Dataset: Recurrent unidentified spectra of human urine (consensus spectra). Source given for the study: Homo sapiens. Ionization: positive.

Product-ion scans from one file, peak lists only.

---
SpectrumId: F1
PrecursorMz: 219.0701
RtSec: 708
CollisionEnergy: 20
masses: [139.052,146.041,159.049,161.065,168.054,181.062,190.068,219.070]
heights: [707,1805,1683,1001,5132,2683,10000,4143]

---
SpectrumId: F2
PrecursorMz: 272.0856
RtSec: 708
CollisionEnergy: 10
masses: [119.061,154.032,230.890,239.105,244.097,248.901,266.911,272.085]
heights: [86,116,92,64,61,259,70,10000]

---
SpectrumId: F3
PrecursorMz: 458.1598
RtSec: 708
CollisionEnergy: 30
masses: [160.989,197.997,198.033,230.060,239.036,240.044,255.052,257.047,258.055,259.058,263.056,275.057,281.067,338.089]
heights: [630,669,334,742,961,545,459,9595,10000,814,668,3062,338,1893]

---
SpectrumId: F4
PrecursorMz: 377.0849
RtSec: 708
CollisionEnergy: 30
masses: [136.048,184.097,193.065,199.022,201.052,201.092,201.102,241.075,243.088,259.086,263.056,377.085]
heights: [373,766,235,374,10000,291,753,479,1663,469,221,356]

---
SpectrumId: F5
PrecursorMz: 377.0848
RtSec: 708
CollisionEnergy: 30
masses: [100.076,114.066,115.069,119.991,136.048,142.841,199.021,201.052,234.263,241.075,243.088,281.067,287.898,306.025]
heights: [461,484,382,388,394,382,478,10000,403,822,4683,464,420,417]

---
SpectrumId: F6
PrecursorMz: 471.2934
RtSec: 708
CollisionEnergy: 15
masses: [229.130,471.293]
heights: [9780,10000]

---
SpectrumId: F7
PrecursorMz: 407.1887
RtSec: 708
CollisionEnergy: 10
masses: [407.189]
heights: [10000]

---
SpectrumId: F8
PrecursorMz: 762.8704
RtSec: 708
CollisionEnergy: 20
masses: [70.065,203.103,254.150,268.129,300.155,301.159,357.177,367.198,396.225,424.219,425.222,470.224,521.272,567.278]
heights: [3020,1235,668,1234,10000,917,471,771,504,4409,635,1654,1488,1124]

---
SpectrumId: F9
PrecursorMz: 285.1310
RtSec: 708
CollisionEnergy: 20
masses: [89.060,133.086,243.109,285.131]
heights: [109,58,102,10000]

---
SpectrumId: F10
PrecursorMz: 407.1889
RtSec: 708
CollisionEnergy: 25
masses: [349.183,407.189]
heights: [469,10000]

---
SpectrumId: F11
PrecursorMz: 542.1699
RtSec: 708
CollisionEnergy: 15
masses: [182.118,366.137,542.169]
heights: [815,1320,10000]

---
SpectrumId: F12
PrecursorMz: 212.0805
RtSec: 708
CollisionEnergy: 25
masses: [117.039,126.044,139.052,146.041,152.059,159.049,161.065,163.028,168.055,174.073,183.078,190.068,194.092,212.081]
heights: [457,930,4941,826,1514,455,7720,420,414,849,10000,586,911,1735]

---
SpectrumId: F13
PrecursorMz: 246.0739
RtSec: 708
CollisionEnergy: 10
masses: [181.973,205.025,222.900,228.102,240.910,246.074]
heights: [92,97,68,103,66,10000]

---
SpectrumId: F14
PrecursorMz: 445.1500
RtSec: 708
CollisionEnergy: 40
masses: [128.986,144.981,152.986,170.997,209.085,227.096,245.106,255.091,269.106,281.106,287.117,297.101,315.112,325.097]
heights: [1165,1371,2793,2367,3901,5620,2427,1393,4424,2013,1724,10000,3110,1311]

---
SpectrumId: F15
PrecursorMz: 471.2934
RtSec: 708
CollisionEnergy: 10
masses: [229.130,471.293]
heights: [1621,10000]

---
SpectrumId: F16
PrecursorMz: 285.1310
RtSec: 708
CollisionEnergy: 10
masses: [89.060,245.001,285.131]
heights: [52,51,10000]

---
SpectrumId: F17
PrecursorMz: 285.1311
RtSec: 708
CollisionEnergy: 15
masses: [89.060,114.055,133.086,144.081,170.060,243.108,249.113,267.174,285.131]
heights: [110,64,77,68,88,65,54,72,10000]

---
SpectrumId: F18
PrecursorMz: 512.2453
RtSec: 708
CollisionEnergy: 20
masses: [114.066]
heights: [10000]

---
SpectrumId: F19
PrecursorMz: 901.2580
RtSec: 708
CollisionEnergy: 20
masses: [459.116,465.133]
heights: [10000,2197]

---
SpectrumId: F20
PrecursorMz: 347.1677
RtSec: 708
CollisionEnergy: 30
masses: [60.080,85.028,95.085,96.088,226.044,241.133,261.131,347.168]
heights: [90,183,121,56,172,95,104,10000]

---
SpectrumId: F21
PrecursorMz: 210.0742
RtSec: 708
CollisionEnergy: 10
masses: [135.043]
heights: [10000]

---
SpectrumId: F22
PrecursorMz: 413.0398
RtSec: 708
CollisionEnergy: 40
masses: [144.981,172.991,190.004,191.001,201.102,209.012,219.113,227.023,237.124,245.033,251.023,255.054,269.034,273.065]
heights: [418,497,331,2108,293,9688,310,10000,302,582,1214,1971,308,647]

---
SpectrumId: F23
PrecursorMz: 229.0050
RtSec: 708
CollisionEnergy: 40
masses: [56.965,67.054,70.065,81.070,91.054,95.086,115.982,116.966,130.065,140.977,158.988,168.973,182.999]
heights: [284,241,272,320,270,205,1127,589,323,590,10000,526,247]

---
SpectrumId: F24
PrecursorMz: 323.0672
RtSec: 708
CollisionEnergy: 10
masses: [152.031,203.974,305.106,305.141,323.067]
heights: [51,62,141,65,10000]

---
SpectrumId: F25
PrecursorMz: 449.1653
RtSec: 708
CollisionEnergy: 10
masses: [247.092,408.023,429.207,431.154,449.165]
heights: [1134,332,366,223,10000]

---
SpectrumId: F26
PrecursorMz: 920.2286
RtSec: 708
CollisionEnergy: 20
masses: [465.132,466.135,477.088,478.086]
heights: [10000,920,752,7910]

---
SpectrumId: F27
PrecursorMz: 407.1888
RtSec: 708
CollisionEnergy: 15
masses: [407.189]
heights: [10000]

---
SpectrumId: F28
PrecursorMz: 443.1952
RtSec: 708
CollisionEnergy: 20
masses: [241.074,259.085,260.089,277.096,282.101,370.117,387.004,399.027,425.185,426.014,443.195]
heights: [1556,5601,359,350,325,119,364,135,112,115,10000]

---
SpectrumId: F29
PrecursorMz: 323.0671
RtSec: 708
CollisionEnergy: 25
masses: [137.095,152.031,165.090,183.101,201.112,203.974,221.984,235.051,236.035,239.995,245.001,281.056,311.061,323.067]
heights: [591,748,491,403,506,494,10000,503,363,2847,481,644,333,4814]

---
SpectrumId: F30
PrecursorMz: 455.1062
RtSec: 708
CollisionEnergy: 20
masses: [261.112,265.023,279.121,375.039,397.101,411.117,455.107]
heights: [142,65,92,105,248,99,10000]

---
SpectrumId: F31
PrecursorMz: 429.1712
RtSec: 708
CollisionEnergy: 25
masses: [253.142,429.171]
heights: [104,10000]

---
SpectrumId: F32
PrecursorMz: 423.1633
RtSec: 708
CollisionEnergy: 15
masses: [247.094,247.131,301.120,302.122,307.066,423.162]
heights: [226,65,55,169,58,10000]

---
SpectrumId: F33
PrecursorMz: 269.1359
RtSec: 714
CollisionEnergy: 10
masses: [206.012,224.023,229.006,229.027,233.117,247.016,247.038,247.092,250.983,251.127,251.980,252.018,260.013,269.136]
heights: [115,256,369,89,78,257,106,81,64,132,141,662,69,10000]

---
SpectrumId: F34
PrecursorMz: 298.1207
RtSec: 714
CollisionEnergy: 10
masses: [176.068,252.065,257.046,270.076,275.056,280.110,298.121]
heights: [210,56,83,126,79,235,10000]

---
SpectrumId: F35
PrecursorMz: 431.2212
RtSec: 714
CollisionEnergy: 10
masses: [114.066,130.153,139.905,255.065,262.848,270.237,284.111,330.029,337.792,372.126,390.049,408.060,413.180,431.221]
heights: [96,85,86,185,87,85,90,326,87,82,253,317,141,10000]

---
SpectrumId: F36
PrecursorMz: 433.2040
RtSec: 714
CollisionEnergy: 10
masses: [57.975,73.012,115.114,170.140,178.229,181.230,195.186,225.081,243.898,275.055,380.141,387.096,398.152,433.204]
heights: [125,126,81,115,201,129,120,108,120,137,224,235,367,10000]

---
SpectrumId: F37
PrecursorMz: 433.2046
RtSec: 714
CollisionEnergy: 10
masses: [58.058,64.072,67.992,72.891,85.101,124.839,132.933,140.895,178.208,220.868,244.023,293.090,433.204]
heights: [152,172,102,142,103,164,175,151,169,113,178,103,10000]

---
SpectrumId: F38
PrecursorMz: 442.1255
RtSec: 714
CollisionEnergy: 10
masses: [401.044,442.126]
heights: [141,10000]

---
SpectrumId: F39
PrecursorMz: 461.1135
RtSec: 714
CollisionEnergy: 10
masses: [399.186,400.190,401.191,461.114]
heights: [142,251,196,10000]

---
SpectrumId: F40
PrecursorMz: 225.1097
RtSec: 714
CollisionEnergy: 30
masses: [84.959,85.028,100.111,117.979,125.059,161.096,161.107,183.982,189.102,197.059,201.014,207.113,210.128,225.110]
heights: [445,910,460,755,529,359,1621,406,326,317,348,529,515,10000]

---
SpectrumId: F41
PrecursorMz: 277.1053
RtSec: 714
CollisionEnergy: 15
masses: [58.044,84.931,122.010,161.097,170.995,189.006,205.087,207.054,231.175,233.070,251.081,254.035,259.133,277.106]
heights: [146,138,146,147,183,234,196,241,211,575,171,152,486,10000]

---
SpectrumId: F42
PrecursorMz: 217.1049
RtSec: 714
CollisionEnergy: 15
masses: [217.105]
heights: [10000]

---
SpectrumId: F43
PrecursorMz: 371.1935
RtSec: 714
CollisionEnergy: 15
masses: [160.074,166.121,168.137,204.064,327.204,353.183,371.193]
heights: [3582,292,512,202,4873,117,10000]

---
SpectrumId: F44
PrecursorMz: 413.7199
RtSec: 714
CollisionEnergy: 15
masses: [103.039,130.065,132.950,177.055,237.075,237.100,237.111,238.044,238.107,247.048,251.246,255.053,324.034,368.027]
heights: [4036,4266,3210,10000,7473,3297,5241,4688,5357,6143,3123,3625,3223,3397]

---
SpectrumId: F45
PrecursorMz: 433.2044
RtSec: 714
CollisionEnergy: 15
masses: [56.962,85.882,104.037,178.227,199.119,219.133,222.926,255.751,257.046,275.057,340.813,347.284,393.025,433.204]
heights: [168,87,155,367,151,183,86,147,288,209,164,155,155,10000]

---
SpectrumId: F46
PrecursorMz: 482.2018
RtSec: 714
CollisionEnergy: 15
masses: [65.990,103.034,247.236,271.821,285.990,306.170,312.005,313.304,326.035,332.988,376.073,424.670,441.104,482.202]
heights: [73,71,70,81,133,1454,136,125,116,68,174,115,159,10000]

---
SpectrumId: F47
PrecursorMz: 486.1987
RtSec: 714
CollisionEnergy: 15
masses: [106.927,120.160,132.904,173.137,178.224,214.078,215.219,310.166,386.705,433.493,436.877,469.045,477.399,486.198]
heights: [139,192,163,144,551,159,145,167,163,156,160,163,154,10000]

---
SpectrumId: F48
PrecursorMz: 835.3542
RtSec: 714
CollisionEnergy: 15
masses: [429.171]
heights: [10000]

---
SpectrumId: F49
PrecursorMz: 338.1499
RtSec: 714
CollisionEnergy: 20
masses: [178.224,266.101,267.110,294.097]
heights: [6543,9595,4109,10000]

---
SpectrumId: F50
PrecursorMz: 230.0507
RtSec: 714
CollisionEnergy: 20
masses: [56.965,124.007,130.066,140.016,142.018,160.029,163.028,178.039,183.045,189.044,202.011,207.008,207.055,230.049]
heights: [232,718,4077,221,8618,10000,608,1000,215,348,390,3374,435,436]

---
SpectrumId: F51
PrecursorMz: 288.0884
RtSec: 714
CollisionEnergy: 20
masses: [130.066,144.081,170.061,170.097,178.225,184.076,207.009,223.905,247.005,260.093,264.874,265.016,270.195,288.086]
heights: [475,680,10000,475,405,485,430,539,1089,627,611,519,412,4312]

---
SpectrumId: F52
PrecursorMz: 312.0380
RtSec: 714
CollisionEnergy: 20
masses: [170.995,174.990,182.995,183.033,189.006,190.084,201.006,209.049,227.022,229.016,266.163,271.012,271.027,284.173]
heights: [1033,623,4790,1055,1998,2610,4309,616,10000,2664,680,1451,2291,1597]

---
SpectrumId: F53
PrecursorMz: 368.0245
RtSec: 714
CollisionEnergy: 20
masses: [107.049,194.058,215.965,219.958,230.049,248.060,249.020,262.017,264.037,267.031,283.008,308.026,322.126,326.037]
heights: [786,1509,1179,538,1232,1569,2808,616,522,1295,10000,684,429,570]

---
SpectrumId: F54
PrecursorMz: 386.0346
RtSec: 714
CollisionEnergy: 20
masses: [107.049,196.956,209.128,210.113,210.132,210.148,219.957,237.968,248.022,256.990,282.009,283.007,306.171,326.000]
heights: [835,468,1169,616,1241,519,1348,745,490,4348,10000,1754,1547,1234]

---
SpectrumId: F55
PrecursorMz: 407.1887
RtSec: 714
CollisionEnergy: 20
masses: [143.816,177.055,178.226,206.012,227.129,231.063,246.008,273.004,274.003,291.016,319.920,342.802,349.183,407.189]
heights: [113,117,161,129,134,321,181,166,160,204,192,134,239,10000]

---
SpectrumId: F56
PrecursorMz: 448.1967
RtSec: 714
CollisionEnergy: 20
masses: [183.081,274.026,408.023,430.127]
heights: [10000,263,301,310]

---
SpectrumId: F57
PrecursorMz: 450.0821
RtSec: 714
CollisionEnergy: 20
masses: [178.226,233.008,274.999,275.020,293.011,330.029,335.020,347.021,348.040,349.000,372.039,390.051,391.010,409.021]
heights: [981,1028,1300,1124,2185,10000,1296,1532,1360,2246,915,1179,1322,2556]

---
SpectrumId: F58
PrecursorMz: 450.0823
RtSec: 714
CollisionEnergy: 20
masses: [274.039,274.999,286.039,293.010,330.029,335.021,347.021,348.040,349.000,372.040,390.051,391.012,409.021,432.125]
heights: [471,923,451,413,10000,1335,1198,1003,2084,1392,803,910,951,856]

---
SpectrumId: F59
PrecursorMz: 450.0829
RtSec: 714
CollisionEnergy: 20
masses: [187.003,214.998,233.009,274.039,275.019,286.039,292.048,293.012,293.032,302.034,330.029,348.040,390.051,409.023]
heights: [1249,1505,2695,1051,2510,978,1729,3303,958,3103,10000,1545,2651,3508]

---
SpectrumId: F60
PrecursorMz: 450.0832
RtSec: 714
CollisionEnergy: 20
masses: [233.008,275.019,292.047,293.010,293.031,302.034,305.011,330.029,348.040,349.000,372.038,390.050,391.012,409.022]
heights: [1486,2581,1078,3303,1028,2195,1097,10000,1666,1667,1042,2109,970,3826]

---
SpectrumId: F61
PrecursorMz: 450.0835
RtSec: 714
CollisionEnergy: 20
masses: [183.081,274.039,275.000,275.021,293.010,330.029,335.020,347.021,348.040,349.000,372.040,390.050,391.011,409.023]
heights: [608,909,745,601,1055,10000,1097,1025,1102,2086,1694,1182,1086,1187]

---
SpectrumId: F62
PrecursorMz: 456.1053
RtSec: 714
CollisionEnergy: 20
masses: [50.928,107.049,117.958,188.037,256.165,280.118,298.039,299.773,322.920,397.912,398.101,438.138,446.392,456.104]
heights: [122,251,201,176,671,484,239,199,228,205,323,208,198,10000]

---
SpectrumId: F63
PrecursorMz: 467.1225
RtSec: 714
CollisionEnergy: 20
masses: [183.033,201.043,209.049,227.059,253.038,271.049,289.060,291.156,297.065,379.106,405.123,431.103,449.113,467.123]
heights: [522,454,983,369,1726,4731,1026,1069,512,2021,381,359,1847,10000]

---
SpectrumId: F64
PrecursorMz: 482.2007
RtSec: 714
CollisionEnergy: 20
masses: [61.958,65.005,150.045,177.055,216.942,306.096,306.138,306.170,316.743,350.252,389.297,460.405,482.202]
heights: [124,115,124,140,119,125,163,5044,121,118,113,133,10000]

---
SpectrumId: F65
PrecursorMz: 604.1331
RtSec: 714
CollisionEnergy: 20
masses: [209.048,253.038,271.026,271.049,289.060,313.060,327.039,330.029,387.061,390.051,428.102,429.071,470.112,586.122]
heights: [464,2021,647,2852,844,1743,2285,798,464,506,8438,603,10000,577]

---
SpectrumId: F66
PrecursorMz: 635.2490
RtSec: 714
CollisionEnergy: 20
masses: [176.809,178.225,184.180,294.740,370.275,431.735,432.945,433.186,439.213,456.297,535.878,576.406,605.490,635.250]
heights: [121,528,169,155,167,172,154,161,149,154,144,164,166,10000]

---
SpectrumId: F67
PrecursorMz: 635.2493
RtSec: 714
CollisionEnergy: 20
masses: [72.055,99.863,106.847,113.016,115.940,118.995,136.163,163.876,166.865,248.838,325.175,341.006,439.211,635.250]
heights: [376,392,392,411,380,371,378,418,389,400,405,399,527,10000]

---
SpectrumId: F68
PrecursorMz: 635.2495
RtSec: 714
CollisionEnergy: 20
masses: [62.994,65.899,79.079,138.103,146.005,170.100,178.225,318.052,348.064,433.804,439.213,477.182,531.575,635.250]
heights: [222,159,135,184,176,167,495,174,176,216,219,293,187,10000]

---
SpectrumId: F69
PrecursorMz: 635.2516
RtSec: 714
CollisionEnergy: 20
masses: [62.038,146.098,178.225,229.827,280.828,342.003,383.987,439.213,459.222,511.132,526.635,580.922,581.925,635.251]
heights: [170,167,416,165,163,177,179,335,187,205,185,162,180,10000]

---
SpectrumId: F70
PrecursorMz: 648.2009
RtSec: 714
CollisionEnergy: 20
masses: [471.175,472.066,472.172,630.192,648.205]
heights: [291,213,10000,485,3577]

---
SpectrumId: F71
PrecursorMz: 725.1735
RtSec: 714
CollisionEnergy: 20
masses: [107.049,127.931,198.053,356.074,374.085,448.403,448.678,514.142,684.696,695.831]
heights: [201,206,1157,2627,10000,229,207,206,233,213]

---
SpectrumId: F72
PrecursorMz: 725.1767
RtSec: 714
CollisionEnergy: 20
masses: [198.053,236.071,250.001,261.774,318.151,338.065,356.074,374.085,374.113,385.710,442.990,443.125,538.918,657.815]
heights: [1091,220,206,211,233,236,2152,10000,352,228,212,207,224,213]

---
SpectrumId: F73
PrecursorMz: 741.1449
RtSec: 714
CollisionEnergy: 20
masses: [176.071,198.053,232.029,286.039,302.034,302.051,311.038,328.050,330.029,348.040,389.081,390.050,407.092,408.060]
heights: [1091,1105,751,825,3503,1007,735,813,7388,1543,10000,9170,4995,1010]

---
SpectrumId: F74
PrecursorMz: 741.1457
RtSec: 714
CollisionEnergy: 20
masses: [130.065,178.226,286.038,330.029,332.044,348.039,372.039,390.050,408.060,431.092,446.039,457.959,464.051,547.104]
heights: [469,764,518,10000,534,1432,2695,7271,3325,1259,2244,448,1528,635]

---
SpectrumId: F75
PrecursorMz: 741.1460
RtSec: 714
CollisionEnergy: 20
masses: [286.038,316.050,330.029,330.051,332.044,348.039,372.038,390.050,408.031,408.061,431.091,446.039,464.050,547.102]
heights: [530,366,10000,430,433,1254,3018,8491,340,2688,1826,2139,2102,922]

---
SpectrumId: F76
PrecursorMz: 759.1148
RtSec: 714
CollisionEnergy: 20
masses: [57.977,63.981,198.053,302.182,318.943,363.065,366.335,407.054,408.022,425.063,493.827,573.679,587.076,591.044]
heights: [426,474,475,431,445,2500,423,10000,981,814,497,531,503,500]

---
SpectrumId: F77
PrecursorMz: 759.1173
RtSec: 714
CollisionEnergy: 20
masses: [198.052,204.086,363.064,405.054,407.053,408.022,425.065]
heights: [318,206,2773,241,10000,864,338]

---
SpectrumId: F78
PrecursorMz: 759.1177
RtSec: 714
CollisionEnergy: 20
masses: [71.088,102.935,107.049,178.228,198.053,233.993,363.065,366.120,394.264,407.054,408.023,425.067,568.223,628.120]
heights: [306,275,316,660,334,260,2502,270,278,10000,842,474,285,283]

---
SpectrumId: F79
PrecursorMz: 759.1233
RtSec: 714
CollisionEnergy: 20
masses: [208.123,326.080,353.144,363.065,394.785,406.060,407.055,408.023,422.342,425.065,438.389,459.494,504.563,754.798]
heights: [315,328,323,2462,299,317,10000,569,296,406,295,296,302,303]

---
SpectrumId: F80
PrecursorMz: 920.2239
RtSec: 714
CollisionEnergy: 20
masses: [271.008,287.689,294.868,359.854,465.133,466.135,477.089,478.087,591.292,593.249,718.787,786.203,858.156,868.493]
heights: [316,325,342,315,10000,695,713,7876,308,322,320,308,338,325]

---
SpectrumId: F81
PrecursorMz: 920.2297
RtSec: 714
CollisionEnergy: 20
masses: [307.295,319.926,344.745,377.676,379.138,465.133,466.136,478.087,540.662,630.605,696.464,817.998,827.472,913.278]
heights: [396,459,455,493,379,10000,574,8057,452,465,551,461,477,396]

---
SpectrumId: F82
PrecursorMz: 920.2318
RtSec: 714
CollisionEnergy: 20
masses: [53.958,87.118,90.886,175.186,218.186,358.055,446.218,465.133,466.139,477.088,478.087,511.005,514.169,767.604]
heights: [456,364,407,356,359,375,393,10000,464,428,8237,390,396,363]

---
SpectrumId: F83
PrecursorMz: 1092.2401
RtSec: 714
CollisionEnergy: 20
masses: [77.113,178.225,198.053,199.773,220.035,298.702,330.029,348.039,389.081,390.050,407.092,408.061,665.385,684.964]
heights: [575,1136,1720,530,595,520,3083,886,6943,10000,4407,716,594,516]

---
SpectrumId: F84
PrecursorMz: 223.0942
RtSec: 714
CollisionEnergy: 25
masses: [95.086,149.023,149.060,159.081,163.039,163.112,176.980,177.091,181.977,195.096,199.996,205.086,205.122,223.095]
heights: [775,1266,748,740,972,759,751,1177,751,1184,893,1085,789,10000]

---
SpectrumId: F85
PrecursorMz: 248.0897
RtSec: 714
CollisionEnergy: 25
masses: [194.974,202.087,212.984,224.928,224.971,224.985,225.022,225.044,225.080,225.098,230.082,230.139,242.995,248.091]
heights: [5352,1332,1469,1011,1720,5933,714,1060,1065,1015,1537,3147,1035,10000]

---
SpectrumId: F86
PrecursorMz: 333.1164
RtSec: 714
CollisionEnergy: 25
masses: [225.006,253.045,254.049,268.996,269.035,275.111,287.099,309.901,333.116]
heights: [93,1759,54,129,65,1403,62,82,10000]

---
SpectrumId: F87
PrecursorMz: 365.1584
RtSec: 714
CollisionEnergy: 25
masses: [60.052,61.040,70.891,120.873,131.025,162.943,190.772,195.172,236.927,245.155,282.066,303.054,347.124,365.158]
heights: [543,643,406,677,656,363,473,666,376,359,988,689,2463,10000]

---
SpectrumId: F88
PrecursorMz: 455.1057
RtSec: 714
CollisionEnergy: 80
masses: [57.935,92.948,93.956,104.948,118.964,119.972,134.959,136.974,148.974,150.990,152.969,160.974,162.990,178.985]
heights: [1001,1615,1038,1923,1198,3484,10000,1761,1898,1279,1519,1702,1282,1572]

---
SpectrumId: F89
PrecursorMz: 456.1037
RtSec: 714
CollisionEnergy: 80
masses: [73.956,91.967,119.962,121.977,130.065,133.977,134.959,135.957,137.972,151.988,153.967,163.988,179.982,181.998]
heights: [2134,3203,1987,2252,1794,4722,2471,10000,2705,2505,2207,2106,2338,2263]

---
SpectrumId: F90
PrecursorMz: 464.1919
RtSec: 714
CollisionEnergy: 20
masses: [90.092,199.076,288.123]
heights: [460,10000,239]

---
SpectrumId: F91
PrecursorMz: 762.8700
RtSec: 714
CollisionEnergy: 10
masses: [70.065,203.103,254.150,300.155,301.159,330.305,367.197,424.219,425.221,470.224,521.272,567.278,728.883,762.871]
heights: [960,855,1461,10000,647,621,1853,9419,1041,919,2576,2000,629,9268]
